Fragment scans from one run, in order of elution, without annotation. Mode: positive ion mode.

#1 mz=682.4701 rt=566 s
strong (>30%): 682.4652
medium (5-30%): 99.0787 244.1644 679.4518 273.1889 108.0885 115.0751 175.1338 369.3186 513.2618 339.1322 471.8213 157.0931 467.3007 117.0947 195.1522 680.4629 255.1610 312.2185 345.0682 431.2856 563.3714

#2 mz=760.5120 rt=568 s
strong (>30%): 760.5095
medium (5-30%): 757.5620 757.5094 175.1346 756.4614 757.6835 372.9059 727.4919 757.0102 758.5914 115.0717 642.4281 215.1343 306.2073 416.2737 711.4810 167.1331 301.7179 518.8530 757.7454 311.7097 745.4609

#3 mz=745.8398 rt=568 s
strong (>30%): 745.8400
medium (5-30%): 115.0731 505.3688 743.5975 288.1961 743.5155 410.2878 743.2532 743.5608 175.1342 245.1606 555.3740 226.1702 301.8326 495.3553 283.2543 742.6191 419.2546 311.2123 469.2876 101.0597 205.1441

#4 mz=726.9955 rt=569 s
strong (>30%): 724.0268 723.4905 234.8356 724.5599 117.0935 591.3846 725.4819 388.9378 177.0795 455.2570 287.1829 724.4160 79.0676 95.0835 306.2149 641.4745 438.7918 283.2687 380.2431 526.8533 679.4727 723.5739

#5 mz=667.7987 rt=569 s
strong (>30%): 157.1263 87.0445 166.1300 108.0888 505.3336 664.4855 175.1344 273.1972 233.1703 283.2636 306.2160 331.2254 632.7236 117.0893 619.4289 660.8084 664.9421 322.2115 137.1056 665.5598 232.1039 266.8345

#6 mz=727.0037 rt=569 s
strong (>30%): 727.0020 101.0955 724.5430 469.2932
medium (5-30%): 725.5021 725.0231 130.0961 175.1364 724.0187 667.8206 364.2628 687.0128 667.3951 302.2168 97.0704 223.1418 483.3033 124.0822 219.1598 725.3654 257.2267 409.7740

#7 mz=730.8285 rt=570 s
strong (>30%): 727.5049 730.8339 727.0044
medium (5-30%): 175.1306 433.2800 727.4603 531.3503 728.0029 190.1303 727.5673 726.5035 391.3216 728.4965 264.1881 108.0851 402.2579 482.3137 722.3102 175.0903 234.1498 631.0981 692.5549

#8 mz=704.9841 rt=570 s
strong (>30%): 704.9822 446.7922 648.1118 117.0935
medium (5-30%): 496.3318 482.3211 702.5135 701.5068 523.3726 108.0856 701.4557 505.3539 703.4600 467.2997 476.2051 648.7670 197.0916 215.1199 235.1564 417.7680 503.3206 701.9754

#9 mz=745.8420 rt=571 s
strong (>30%): 745.8370
medium (5-30%): 137.1069 175.1337 743.5460 101.0943 743.8531 117.0917 742.7324 429.9532 304.1979 412.2659 166.1311 343.8341 487.3053 743.2844 341.2718 271.2632 453.3318 466.8040 563.3619 302.7169 404.2007

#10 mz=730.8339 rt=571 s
strong (>30%): 730.8289 727.4993 728.5509
medium (5-30%): 726.9926 199.1301 157.1220 175.1334 320.2018 726.5032 108.0836 233.1848 729.2349 409.2535 177.1084 237.1098 700.0898 727.9939 300.1388 266.8450 662.3239 682.4714 714.9900

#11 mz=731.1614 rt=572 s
strong (>30%): 731.1613 729.5204
medium (5-30%): 157.1062 117.0918 727.5055 729.5875 409.2813 175.1316 186.1237 728.5941 727.9818 255.1551 447.3085 728.1891 533.2593 648.0999 320.2365 496.8416 233.1764 536.3837 166.1327 647.5637

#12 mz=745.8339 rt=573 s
strong (>30%): 117.0919 744.1849 283.2683 453.1230 389.2504 620.4039 743.6398 575.3568 743.5908 487.3054 742.7891 743.5503 442.6663 108.0892 475.2974 423.3146 486.2833 115.0789 483.8211
medium (5-30%): 707.9612 173.0797 383.1467

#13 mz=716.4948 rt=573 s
strong (>30%): 716.4863
medium (5-30%): 117.0890 505.3298 714.5471 713.5405 101.0975 549.4100 195.1483 175.1293 215.1545 621.4275 714.4992 713.4790 137.1046 477.3253 713.7411 494.0016 291.2240 389.2549 503.3176 353.2432 233.1820

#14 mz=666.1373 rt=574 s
strong (>30%): 663.4662 157.1065 663.4140 664.4645 117.0924 267.1748 306.2040 87.0433 409.7710 115.0778 273.1782 646.4599 233.1746 658.4482
medium (5-30%): 371.2410 99.0807 108.0348 453.2981 389.2564 621.4142 177.1252 108.1162

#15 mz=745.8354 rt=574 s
strong (>30%): 745.8405 744.1876
medium (5-30%): 743.0151 743.5990 743.8617 420.2686 743.5447 166.1307 117.0918 326.9843 371.2436 742.5679 330.2191 425.3286 487.3138 709.4867 258.1353 409.7175 185.1153 691.4523 283.2498 311.1980

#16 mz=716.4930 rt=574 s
strong (>30%): 716.4827
medium (5-30%): 713.5117 714.8445 175.1298 667.5001 233.1586 389.2475 123.0456 714.5539 454.3178 511.3558 335.8880 521.3238 655.5670 137.1056 440.2637 622.4186 563.3782 619.5529 489.8316 703.0421 713.8787

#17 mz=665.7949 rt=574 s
strong (>30%): 663.4609 248.1629 108.0847 662.4404 267.1848 380.2392 665.7968 186.1452 364.2480 662.8079 230.0450 273.2082
medium (5-30%): 648.8854 208.1427 211.0861 224.1743 251.0138 467.3083 525.4033 171.0769 195.1512 280.2634

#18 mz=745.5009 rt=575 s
strong (>30%): 745.5070
medium (5-30%): 498.3228 743.4999 234.1496 505.3428 152.1214 214.1483 467.3226 574.4595 571.0675 563.3672 696.4694 175.1228 181.1283 742.5707 390.3469 429.2836 447.2945 641.9542 660.9706 281.1890 739.4899

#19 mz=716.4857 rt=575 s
strong (>30%): 716.4869
medium (5-30%): 117.0911 714.4963 108.0874 175.1307 712.5005 130.0963 714.8392 157.1238
weak (<5%): 137.1115 679.4465 713.5804 393.2568 460.3001 165.1026 302.2068 712.9999 351.2473 678.4366 713.5295 79.0704 232.1321

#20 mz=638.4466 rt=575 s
strong (>30%): 638.4464
medium (5-30%): 635.4271 267.8534 383.1819 318.2065 636.7696 173.0846 217.1740 618.6205 635.3046 635.5352 283.2591 351.2529 343.8401 620.6036 357.2256 634.4689 123.1149 132.9799 417.3712 508.8520 510.3571

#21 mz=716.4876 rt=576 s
strong (>30%): 716.4875
medium (5-30%): 175.1299 186.1233 714.8403 157.1225 713.7269 108.0881 166.1320 713.4742 233.1679 672.2031 656.9498 185.1119 357.2436 395.2587 714.4929 434.2753 117.0902 207.1408 115.0759 204.1529 405.2586

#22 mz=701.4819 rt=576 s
strong (>30%): 701.4780 115.0732
medium (5-30%): 233.1752 698.3975 594.6426 699.5527 697.8170 211.0992 215.1485 553.3759 244.1679 288.1877 273.1914 233.8247 195.1484 252.2662 301.2064 402.9595 638.9651 292.2193 380.2604 465.9532

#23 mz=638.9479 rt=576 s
strong (>30%): 638.9506
medium (5-30%): 600.7506 283.2647 637.4116 445.1649 618.9075 185.8833 108.0878 289.1715 307.1730 185.1331 294.9138 167.1482 397.2274 409.2540 635.1550 636.4669 472.1623 635.9578 203.0554 265.1379 350.2095

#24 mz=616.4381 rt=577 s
strong (>30%): 540.0060 616.4329 331.9519 393.9699 455.9804 477.9918 247.9351 245.9361 246.9216 558.0174 243.9416 290.9297
medium (5-30%): 289.9456 413.9705 457.9778 329.9599 274.9321 254.9279 287.9490 267.9377 475.9942 415.9695

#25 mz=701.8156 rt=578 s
strong (>30%): 701.8159
medium (5-30%): 659.9366 99.0824 699.4930 699.5744 175.1307 331.2277 253.1501 451.3156 333.2388 185.1156 679.4455 409.7693 671.4641 583.8989 187.1273 359.1444 418.3218 698.9971 658.1072 291.2205 419.2224

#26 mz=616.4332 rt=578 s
strong (>30%): 540.0092 616.4394 558.0187 477.9937 247.9322 351.9588 267.9428
medium (5-30%): 245.9351 243.9423 413.9805 475.9880 186.9631 246.9177 329.9542 274.9309 331.9549 393.9758 333.9501 272.9411 455.9890 287.9478 289.9442

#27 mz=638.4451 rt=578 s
strong (>30%): 638.4471
medium (5-30%): 635.1522 636.4651 289.1141 518.3256 635.9615 635.4670 256.1563 283.2677 237.1026 267.1726 611.4265 634.5541 282.1974 636.1287 220.1381 302.2015 348.3676 383.3188 636.4061 99.0713 195.0949

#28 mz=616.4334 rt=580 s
strong (>30%): 540.0048 393.9707 616.4340 331.9529 269.9342 413.9743 245.9372 475.9921 558.0213 247.9326 287.9470
medium (5-30%): 349.9649 248.9153 254.9280 246.9221 212.9124 291.9346 309.9552 243.9397 455.9866 232.9257 229.9193

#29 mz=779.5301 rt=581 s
strong (>30%): 117.0891 99.0808 137.1083 725.5776 777.5345 776.5347 311.2049 571.0596 777.6000 777.6502 433.2835 175.1439 355.9677 505.3252 313.1985 497.8115 540.8607 151.1534 380.7556 554.3859 291.1784 315.8619

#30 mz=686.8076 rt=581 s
strong (>30%): 683.5312 117.0907 683.4770 137.1105 684.5592 562.3811 621.4193 237.2241 684.5112 262.2106 387.2395 390.2595 228.8114 679.4620 365.1017 99.0844 357.1521 302.7044 451.7991 214.1350 270.7061 371.2391

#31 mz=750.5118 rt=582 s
strong (>30%): 750.5114 383.2700
medium (5-30%): 244.1661 301.1842 438.2944 281.8599 233.1782 403.2514 747.5568 216.1867 248.1676 447.2682 748.5202 747.0250 127.0910 352.2260 87.0412 273.2082 497.3606 729.4759 243.1592 725.9342

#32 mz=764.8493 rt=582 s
strong (>30%): 764.8547 157.1207 233.1686
medium (5-30%): 763.2003 99.0805 762.5474 643.4244 761.6046 195.8058 760.7923 320.9706 563.3566 351.6710 447.2939 667.7896 175.1329 648.4469 739.4758 195.1531 762.1353 469.3383 172.9804

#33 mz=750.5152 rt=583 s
strong (>30%): 750.5079
medium (5-30%): 117.0851 748.5131 747.3676 157.1226 390.3180 730.6327 747.5692 195.8039 748.8534 233.1756 191.1318 215.8162 216.1311 348.1426 745.8320 748.0056 196.1495 113.0715 313.1791 336.9790 384.2847

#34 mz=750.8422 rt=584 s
strong (>30%): 750.8428
medium (5-30%): 748.6111 748.5385 117.0902 467.3132 287.1781 99.0819 166.1256 513.4475 89.0564 198.0808 749.2009 747.9745 87.0449 249.1052 747.0005 237.1364 348.1620 424.2689 491.0988 536.9203 186.1189

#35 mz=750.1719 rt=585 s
strong (>30%): 750.1754
medium (5-30%): 117.0918 186.1276 251.1282 437.2582 193.0873 510.3354 461.7914 501.0349 679.4690 701.9488 368.3346 233.1712 744.8621 748.5952 409.7696 748.5215 689.4152 746.5383 244.1649 317.2249 700.4844

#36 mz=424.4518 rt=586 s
strong (>30%): 424.4518
medium (5-30%): 200.1969
weak (<5%): 281.1318 199.1724 117.9560 123.0429 191.0696 181.0993 228.2319 151.0788 228.2060 233.1496 297.1666 134.0902 293.2513 384.9285 87.0447 142.9938 149.1339 422.2952 249.1518 407.3398

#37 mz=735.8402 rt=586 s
strong (>30%): 735.8298 733.9995 117.0915
medium (5-30%): 733.5084 496.3162 733.5490 101.0942 137.1051 734.3166 674.4046 340.3068 524.8408 621.4185 565.4118 203.0613 99.0817 177.1140 391.2732 584.0586 224.1660 525.3462 710.4486

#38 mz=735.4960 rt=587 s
strong (>30%): 735.5024 733.5110 175.1330
medium (5-30%): 733.8623 505.3199 100.0875 731.8286 675.3756 731.5693 196.1415 338.1435 393.0230 546.4355 367.2831 652.9529 732.7184 177.1169 342.2126 161.1157 393.3286 464.2832 239.0671

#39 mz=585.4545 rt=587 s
strong (>30%): 585.4498
medium (5-30%): 583.3032 227.1376 334.2030 583.2791 418.3055 212.9208 569.5237 90.0626 156.0700 582.5554 323.0500 324.1400 443.1949 511.8287
weak (<5%): 243.9364 283.1825 331.1928 580.7689 208.8990 337.1604 565.2834

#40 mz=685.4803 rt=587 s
strong (>30%): 685.4802 101.0961 683.5334 344.8916 467.3134 215.1387 445.2763 365.2195 583.9301 363.9232 682.5385 137.0566 328.2230 467.8011 682.4608 190.9175 368.3227 389.2494 682.3000 683.9738 175.1302 398.2796

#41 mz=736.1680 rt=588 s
strong (>30%): 736.1730
medium (5-30%): 733.4905 734.5237 479.3479 108.0831 173.0759 686.7990 734.0164 253.8555 381.9458 419.1973 687.1434 215.1489 255.1688 273.1862 547.3195 569.3285 383.2216 732.5454 247.1581 301.6929 563.3808

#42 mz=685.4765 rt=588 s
strong (>30%): 682.4559 683.5267 677.9724 682.1307 234.0158 318.9499 233.1725 679.4512 101.0967 117.0906 234.1800 363.9289 681.9293 614.9722 681.5630 683.3447 247.8208 81.0356 215.1446 651.4479 666.4545 621.4111

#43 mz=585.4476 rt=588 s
strong (>30%): 585.4457
medium (5-30%): 558.0131 529.3994
weak (<5%): 217.1007 583.2901 227.9447 582.4430 583.4010 496.0115 253.1052 361.0665 435.3051 565.2007 571.4078 289.0298 583.5024 235.0547 280.2758 457.0022 123.9959 190.9010 487.3817

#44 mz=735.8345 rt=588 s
strong (>30%): 735.8361
medium (5-30%): 233.1780 733.4817 291.2177 734.0080 117.0921 732.4850 293.1423 255.2324 389.2537 698.4814 671.5174 175.1337 491.3226 151.0984 173.0757 283.2829 421.2077 203.1826 718.8077 146.1122 511.8327

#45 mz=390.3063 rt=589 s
strong (>30%): 390.3083
medium (5-30%): 388.3062 203.8806
weak (<5%): 132.9868 258.1751 323.1520 345.9835 119.9818 342.2619 311.1850

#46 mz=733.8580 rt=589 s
strong (>30%): 731.4916 731.5585 732.0114 206.1465 730.5071 731.8320 555.7379 441.2755 714.0369 730.1572 175.1354 730.8179 161.9716 730.5541 509.3638 716.6612 505.3396 652.4359 117.0697 313.2209 625.4669
medium (5-30%): 453.7987

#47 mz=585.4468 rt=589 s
strong (>30%): 585.4504
medium (5-30%): 558.0223 583.4661 583.2627 510.3830 289.1754 494.0017 355.7546 583.3073 133.0898 295.1667
weak (<5%): 184.1070 481.9634 173.0714 345.1985 224.9827 353.1694 271.9687 539.9954 582.4027 583.8892 190.8986

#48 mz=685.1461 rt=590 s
strong (>30%): 467.3169 583.3848 683.5439 563.3788 215.1511 669.4385 681.7961 99.0824 503.3314 666.4332 363.9098 545.3633 437.7881 249.1883 306.2098 331.2041 505.3252 558.0765 79.0616 621.4199 495.3258 564.3817

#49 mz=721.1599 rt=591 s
strong (>30%): 721.1539
medium (5-30%): 117.0893 717.7377 116.0767 718.8339 718.4935 696.4620 717.5319 204.0609 181.0827 219.0502 718.4506 419.2634 101.0953 138.0798 460.3050 585.4026 717.9816 228.1494 497.3157 198.1240 314.2037

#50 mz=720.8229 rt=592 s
strong (>30%): 720.8253
medium (5-30%): 353.2690 139.0723 717.4573 718.5182 285.2022 576.3803 371.2516 217.1652 585.4415 313.2132 363.9052 376.1930 717.9005 111.1169 231.1622 186.1211 195.7989 554.8902 668.4534 409.2543 657.2473

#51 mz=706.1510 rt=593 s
strong (>30%): 703.5465 702.7267 703.5209 364.2478 702.4873 703.1702 704.5197 117.0898 245.1661 175.1299 243.0641 344.2334 498.3343 257.8332 702.1184 369.9231 688.1013 702.5559 336.7368 685.9520 682.3262 382.9293

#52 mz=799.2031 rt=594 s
strong (>30%): 799.2122 796.5278
medium (5-30%): 797.0502 795.5419 797.6264 717.2958 797.2220 621.4274 712.0017 735.5203 757.7811 795.1648 741.5090 796.6169 377.2189 735.5668 735.8225 796.8029 172.1056 423.1956 263.1849 313.1738

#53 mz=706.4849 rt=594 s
strong (>30%): 706.4800
medium (5-30%): 703.4783 344.8995 99.0837 438.2851 703.1569 704.5511 251.2042 703.5511 130.0949 186.0997 703.4234 185.1158 305.8702 542.9387 680.4521 81.0301 702.4847 181.0858 531.4691 540.8787 311.8724

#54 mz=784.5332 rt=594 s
strong (>30%): 784.5356 782.2830 782.5382
medium (5-30%): 782.0356 782.7925 81.0313 109.0652 117.0883 782.2100 390.3035 408.3712 499.3001 330.8843 781.7975 780.8688 526.3495 247.8322 711.5046 781.8899 319.1852 518.0168 610.3994

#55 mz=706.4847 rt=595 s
strong (>30%): 706.4835
medium (5-30%): 703.4961 704.5382 703.2200 137.1076 704.6201 117.0870 305.1992 115.0775 703.3950 210.1205 244.1647 704.2092 704.4721 390.3222 410.2836 563.3732 572.3754 166.1264 564.3618 663.4324 317.1099

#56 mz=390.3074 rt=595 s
strong (>30%): 390.3104
medium (5-30%): 388.3269
weak (<5%): 155.0173 307.0003 346.9999 175.0076 261.1881 343.0693 293.1477 162.1324 241.0711 346.2120 187.0344 383.9881 265.1302 361.8033

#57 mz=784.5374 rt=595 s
strong (>30%): 784.5362 782.2894 782.5440 781.5336
medium (5-30%): 782.7868 782.0202 264.1833 780.8282 584.3699 783.0355 350.9798 781.6073 401.2102 780.6328 233.1729 498.2990 390.3093 421.9529 526.8204 780.9972 369.2441 734.2424

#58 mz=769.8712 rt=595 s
strong (>30%): 768.2601 767.7786 768.0284 767.6062 767.5212 505.3392 137.1068 117.0878 758.3490 766.0198 765.8535
medium (5-30%): 373.9216 641.9441 735.3338 765.2634 766.5251 735.1053 195.1504 253.8477 744.2620 254.1696 755.1617

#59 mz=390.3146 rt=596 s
strong (>30%): 390.3113
medium (5-30%): 273.1208 221.0741
weak (<5%): 348.9826 263.1679 180.0738 218.8514 375.2272 380.7196 301.0501 388.2909 141.1625 282.2761 82.9432 174.1382 214.9040 388.1447 388.2567 363.8595 372.2499 381.9037 173.0779

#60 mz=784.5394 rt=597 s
strong (>30%): 784.5349 782.0424 782.2932
medium (5-30%): 782.5566 782.7764 782.8856 186.1262 311.2988 783.0325 524.3435 781.5696 782.6402 780.6315 781.6335 546.3949 571.0331 362.4464 772.5829 89.0605 419.2977 781.4112 139.1154
